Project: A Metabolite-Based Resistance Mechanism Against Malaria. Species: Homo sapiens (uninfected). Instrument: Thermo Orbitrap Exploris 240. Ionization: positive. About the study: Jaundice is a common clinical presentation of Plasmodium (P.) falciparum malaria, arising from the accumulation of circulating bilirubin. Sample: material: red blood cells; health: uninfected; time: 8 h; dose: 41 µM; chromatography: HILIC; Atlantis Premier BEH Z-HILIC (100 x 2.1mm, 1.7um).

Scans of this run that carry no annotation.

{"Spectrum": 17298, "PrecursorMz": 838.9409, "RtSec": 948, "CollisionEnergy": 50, "ions": {"110.0715": 1000, "120.0806": 547, "129.1029": 520, "145.9704": 415, "557.3876": 439}}

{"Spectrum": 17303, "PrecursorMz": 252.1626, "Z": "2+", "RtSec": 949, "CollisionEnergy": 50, "ions": {"56.0494": 54, "58.0650": 81, "60.0806": 55, "67.0540": 63, "84.0443": 94, "84.0806": 1000, "85.0646": 76, "100.0755": 247, "117.1021": 315, "127.0867": 54, "129.1021": 105, "130.0864": 58, "133.6151": 79, "169.0968": 160, "228.1707": 79, "243.1582": 59, "252.1629": 80, "375.2226": 170}}

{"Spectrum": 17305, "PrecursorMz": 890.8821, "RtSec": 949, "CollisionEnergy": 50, "ions": {"767.4332": 1000, "867.9058": 542}}

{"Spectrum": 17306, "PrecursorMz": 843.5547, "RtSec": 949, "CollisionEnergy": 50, "ions": {"843.1435": 982, "843.8357": 613, "5297.7051": 1000}}

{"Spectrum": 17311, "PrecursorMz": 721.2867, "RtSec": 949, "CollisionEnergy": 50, "ions": {"83.0599": 305, "84.0805": 686, "86.0960": 527, "110.0715": 1000, "120.0811": 511, "129.1023": 543, "200.2398": 318}}

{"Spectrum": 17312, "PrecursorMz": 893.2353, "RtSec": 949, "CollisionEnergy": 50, "ions": {"547.2497": 708, "654.3535": 881, "823.9136": 1000}}

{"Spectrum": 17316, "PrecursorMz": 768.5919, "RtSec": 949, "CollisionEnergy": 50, "ions": {"148.1572": 1000, "314.7946": 915, "317.6874": 733, "412.7443": 886, "599.1827": 855, "723.7955": 771}}

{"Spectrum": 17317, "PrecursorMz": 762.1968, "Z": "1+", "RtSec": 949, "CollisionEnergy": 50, "ions": {"84.0805": 468, "86.0964": 446, "97.8742": 455, "100.0361": 394, "110.0713": 1000}}

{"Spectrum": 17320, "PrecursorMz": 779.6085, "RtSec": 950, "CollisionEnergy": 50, "ions": {"410.7635": 657, "716.8130": 712, "726.4219": 907, "726.9410": 1000}}

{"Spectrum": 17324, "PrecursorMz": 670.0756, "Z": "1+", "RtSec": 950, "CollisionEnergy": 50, "ions": {"93.8770": 317, "145.1153": 343, "185.0382": 466, "187.9818": 278, "231.0435": 1000, "261.9814": 812, "288.0649": 632, "293.9543": 881, "321.9490": 604, "365.0106": 472, "376.2346": 294}}

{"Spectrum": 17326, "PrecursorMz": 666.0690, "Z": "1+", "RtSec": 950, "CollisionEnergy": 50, "ions": {"87.1676": 802, "88.9583": 861, "124.7809": 854, "140.2707": 842, "155.3891": 849, "231.3537": 1000, "631.9061": 934, "645.3553": 828}}

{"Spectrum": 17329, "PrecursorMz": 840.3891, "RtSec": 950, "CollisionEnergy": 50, "ions": {"110.0711": 1000, "120.0809": 388, "129.1021": 306, "380.0931": 131}}
